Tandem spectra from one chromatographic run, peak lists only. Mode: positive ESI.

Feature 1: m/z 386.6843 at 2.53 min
119.047 (11), 136.074 (85), 157.094 (9), 165.053 (17), 182.080 (10), 209.103 (11), 227.112 (100), 228.114 (10), 244.138 (57), 379.207 (22)

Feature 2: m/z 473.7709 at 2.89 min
129.101 (20), 132.100 (9), 136.074 (100), 147.043 (8), 169.132 (17), 181.095 (18), 197.126 (13), 203.137 (8), 239.148 (11), 240.132 (11)

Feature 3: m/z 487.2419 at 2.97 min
119.048 (8), 129.100 (15), 136.074 (100), 137.076 (12), 147.042 (13), 181.095 (12), 226.116 (9), 292.127 (11), 390.165 (10), 407.192 (11)

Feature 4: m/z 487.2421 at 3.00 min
119.049 (10), 129.100 (15), 136.074 (100), 137.077 (13), 147.042 (13), 181.095 (11), 182.079 (9), 226.117 (11), 292.128 (12), 390.163 (10)

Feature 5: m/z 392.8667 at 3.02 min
84.080 (22), 110.070 (100), 120.078 (18), 129.100 (71), 136.076 (14), 226.153 (22), 266.159 (19), 293.146 (12), 310.173 (18), 377.189 (13)

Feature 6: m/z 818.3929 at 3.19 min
169.132 (22), 197.127 (26), 217.132 (21), 245.127 (27), 249.108 (25), 326.170 (38), 346.174 (17), 493.228 (99), 494.231 (27), 818.392 (100)

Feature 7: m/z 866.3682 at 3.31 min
136.074 (21), 242.112 (12), 285.155 (8), 313.148 (34), 350.133 (10), 517.239 (100), 518.242 (33), 662.277 (19), 680.303 (12), 866.367 (13)

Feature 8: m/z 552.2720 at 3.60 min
136.073 (100), 165.052 (13), 182.079 (16), 183.147 (24), 211.140 (14), 268.164 (14), 293.111 (14), 299.136 (52), 327.131 (23), 351.200 (11)

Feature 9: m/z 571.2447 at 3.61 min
136.073 (62), 394.667 (26), 402.682 (53), 403.184 (34), 466.710 (21), 467.207 (39), 467.704 (23), 489.715 (100), 490.214 (53), 571.246 (82)

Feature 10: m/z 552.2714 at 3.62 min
136.074 (100), 165.053 (15), 182.079 (15), 183.146 (21), 211.143 (13), 247.105 (10), 268.162 (12), 299.136 (40), 327.131 (15), 351.201 (12)

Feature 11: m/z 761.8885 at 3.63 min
129.100 (71), 169.131 (73), 197.126 (64), 203.100 (41), 213.084 (68), 231.095 (72), 326.168 (100), 381.210 (60), 758.900 (54), 759.399 (77)

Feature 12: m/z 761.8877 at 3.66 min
129.098 (13), 217.130 (14), 227.102 (19), 245.129 (12), 326.169 (20), 344.178 (100), 345.184 (31), 588.301 (22), 589.302 (18), 759.405 (20)

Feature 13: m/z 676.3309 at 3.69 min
120.078 (21), 136.073 (100), 137.077 (10), 157.131 (10), 185.126 (26), 283.141 (36), 311.137 (14), 329.146 (28), 348.190 (26), 349.193 (8)

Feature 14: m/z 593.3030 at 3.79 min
120.078 (100), 121.082 (11), 166.085 (16), 207.109 (25), 217.129 (14), 242.147 (13), 243.130 (14), 335.236 (23), 460.249 (13), 478.258 (19)

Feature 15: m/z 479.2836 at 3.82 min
86.096 (40), 120.078 (100), 121.083 (11), 162.089 (11), 173.125 (55), 201.121 (15), 207.111 (48), 217.093 (21), 235.103 (32), 245.182 (17)

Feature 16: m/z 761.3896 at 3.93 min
295.136 (42), 323.169 (56), 380.170 (50), 392.191 (100), 397.164 (46), 410.200 (56), 485.236 (44), 640.364 (43), 673.340 (45), 747.870 (40)

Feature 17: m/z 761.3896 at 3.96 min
159.110 (55), 295.137 (41), 323.169 (53), 380.169 (52), 392.189 (100), 410.200 (44), 485.238 (52), 682.345 (40), 747.871 (53), 748.363 (46)

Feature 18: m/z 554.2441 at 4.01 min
211.139 (2), 229.152 (3), 500.213 (2), 518.224 (8), 519.223 (2), 536.233 (27), 537.236 (9), 538.232 (3), 545.238 (2), 554.243 (100)

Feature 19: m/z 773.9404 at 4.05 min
126.019 (35), 337.250 (23), 338.253 (7), 355.261 (18), 462.265 (49), 463.269 (13), 480.274 (100), 481.277 (28), 482.277 (9), 498.284 (12)

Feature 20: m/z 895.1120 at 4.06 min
323.168 (49), 392.189 (68), 395.225 (23), 410.200 (36), 491.256 (28), 526.263 (22), 601.331 (100), 602.333 (28), 640.363 (88), 641.365 (34)

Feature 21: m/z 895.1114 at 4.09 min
295.137 (24), 323.168 (61), 392.190 (80), 395.224 (34), 410.201 (46), 491.257 (33), 526.269 (34), 640.363 (100), 641.366 (40), 685.817 (29)

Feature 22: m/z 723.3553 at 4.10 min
153.100 (14), 155.115 (11), 201.102 (50), 203.118 (32), 229.097 (38), 231.113 (43), 297.124 (25), 394.176 (100), 395.179 (27), 493.244 (11)

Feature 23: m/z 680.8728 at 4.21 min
110.070 (9), 171.074 (7), 183.144 (5), 189.084 (11), 217.078 (14), 229.151 (100), 230.152 (14), 251.145 (5), 494.230 (6), 672.313 (8)

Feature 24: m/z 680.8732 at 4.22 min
110.068 (14), 159.089 (10), 183.148 (7), 189.084 (7), 217.078 (15), 229.152 (100), 230.155 (15), 251.147 (6), 343.157 (5), 559.235 (6)

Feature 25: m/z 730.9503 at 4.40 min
169.131 (100), 197.126 (73), 211.141 (15), 231.167 (22), 510.801 (23), 511.300 (15), 559.325 (30), 615.866 (23), 616.369 (20), 730.949 (32)

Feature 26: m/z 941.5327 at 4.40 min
136.073 (49), 181.094 (32), 292.126 (97), 421.169 (79), 441.304 (33), 617.291 (21), 730.374 (22), 730.951 (23), 825.951 (22), 941.532 (100)

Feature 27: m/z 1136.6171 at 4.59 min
147.074 (11), 260.156 (9), 342.180 (11), 455.263 (14), 601.331 (100), 602.333 (37), 603.336 (6), 700.399 (8), 888.465 (7), 1032.604 (10)

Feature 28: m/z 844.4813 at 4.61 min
183.146 (38), 187.142 (100), 211.141 (46), 215.136 (47), 245.183 (12), 342.236 (93), 343.239 (24), 431.212 (14), 552.373 (14), 844.478 (13)

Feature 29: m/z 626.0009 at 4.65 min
478.989 (4), 540.004 (5), 541.006 (11), 559.020 (3), 622.025 (15), 623.028 (100), 624.029 (19)

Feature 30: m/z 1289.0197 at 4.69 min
227.100 (41), 326.168 (33), 455.263 (14), 475.219 (100), 476.223 (22), 583.321 (58), 584.323 (16), 887.963 (12), 1057.534 (25), 1058.536 (14)

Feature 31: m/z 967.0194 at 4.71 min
227.100 (72), 235.144 (34), 249.126 (39), 326.167 (65), 342.176 (45), 455.263 (40), 475.220 (95), 583.319 (100), 584.322 (35), 638.349 (34)

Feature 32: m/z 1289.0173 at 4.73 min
227.100 (40), 249.124 (11), 326.168 (42), 455.264 (13), 475.219 (100), 476.221 (22), 583.321 (60), 584.324 (19), 1057.533 (26), 1058.536 (16)

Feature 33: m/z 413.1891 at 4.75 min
103.052 (15), 120.079 (100), 121.083 (8), 222.099 (8), 326.141 (14), 335.156 (7), 335.656 (11), 358.155 (8), 399.678 (26), 400.174 (17)

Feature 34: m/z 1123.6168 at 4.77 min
260.158 (8), 340.159 (12), 342.178 (9), 455.262 (12), 601.330 (100), 602.334 (34), 638.348 (11), 868.462 (7), 1032.606 (20), 1033.608 (10)

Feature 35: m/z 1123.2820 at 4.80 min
260.158 (11), 340.160 (12), 342.178 (9), 455.262 (11), 601.331 (100), 602.332 (32), 603.335 (9), 638.345 (10), 1032.602 (15), 1033.605 (11)

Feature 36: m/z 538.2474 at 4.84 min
465.250 (6), 502.227 (11), 520.234 (17), 521.237 (6), 536.228 (9), 538.250 (100)

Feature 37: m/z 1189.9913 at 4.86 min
260.158 (7), 300.187 (7), 340.158 (7), 342.178 (8), 455.262 (9), 601.332 (100), 602.333 (33), 700.403 (9), 1032.600 (17), 1033.605 (11)

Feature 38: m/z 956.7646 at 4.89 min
227.100 (76), 249.126 (38), 326.168 (54), 340.159 (61), 342.176 (40), 453.243 (40), 475.219 (100), 583.321 (90), 584.322 (48), 638.343 (52)

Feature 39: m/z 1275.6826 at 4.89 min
227.100 (29), 326.168 (30), 475.219 (100), 476.222 (21), 583.320 (56), 584.323 (18), 638.347 (26), 1032.603 (21), 1057.535 (36), 1058.536 (22)

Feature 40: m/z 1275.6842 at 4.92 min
227.100 (34), 326.168 (29), 475.219 (100), 476.222 (22), 583.320 (65), 584.323 (20), 638.347 (28), 1032.605 (22), 1057.532 (31), 1058.539 (20)

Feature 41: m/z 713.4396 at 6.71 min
713.440 (100)

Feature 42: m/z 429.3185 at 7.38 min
163.067 (5), 165.089 (100), 166.092 (13), 205.118 (5), 311.293 (6), 337.203 (7), 339.218 (5), 355.209 (6), 429.316 (75)

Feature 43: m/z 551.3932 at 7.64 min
130.999 (22), 149.010 (15), 197.117 (42), 206.122 (19), 243.141 (19), 319.192 (25), 337.202 (60), 374.256 (100), 374.757 (53), 375.259 (15)

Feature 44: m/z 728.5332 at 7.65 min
197.117 (7), 206.121 (4), 243.141 (5), 337.202 (6), 374.255 (70), 374.757 (37), 375.258 (10), 377.264 (100), 378.267 (16)

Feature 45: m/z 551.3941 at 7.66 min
131.000 (26), 149.008 (18), 197.117 (43), 206.122 (26), 243.140 (19), 319.192 (34), 337.202 (73), 338.206 (14), 374.254 (100), 374.757 (42)

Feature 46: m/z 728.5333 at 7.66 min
197.118 (8), 206.122 (4), 243.140 (6), 337.201 (6), 374.255 (55), 374.757 (28), 375.258 (8), 377.263 (100), 378.268 (15)

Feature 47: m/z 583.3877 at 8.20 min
325.213 (23), 326.220 (8), 417.221 (13), 417.719 (6), 441.189 (5), 459.206 (10), 485.221 (6), 583.388 (100)

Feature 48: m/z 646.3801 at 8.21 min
161.058 (27), 175.109 (10), 177.088 (6), 217.120 (100), 218.124 (17), 261.146 (61), 262.150 (9), 325.214 (95), 326.217 (25), 367.224 (7)

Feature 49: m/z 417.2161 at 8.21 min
98.976 (6), 325.213 (100), 326.216 (30), 327.223 (5)

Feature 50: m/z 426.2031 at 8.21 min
325.214 (100), 326.218 (24), 327.223 (4), 338.094 (17), 339.091 (9), 340.093 (6), 395.161 (6)

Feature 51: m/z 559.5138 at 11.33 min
115.964 (3), 559.515 (100)

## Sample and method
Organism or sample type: Mus musculus
MS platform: impact
Preparation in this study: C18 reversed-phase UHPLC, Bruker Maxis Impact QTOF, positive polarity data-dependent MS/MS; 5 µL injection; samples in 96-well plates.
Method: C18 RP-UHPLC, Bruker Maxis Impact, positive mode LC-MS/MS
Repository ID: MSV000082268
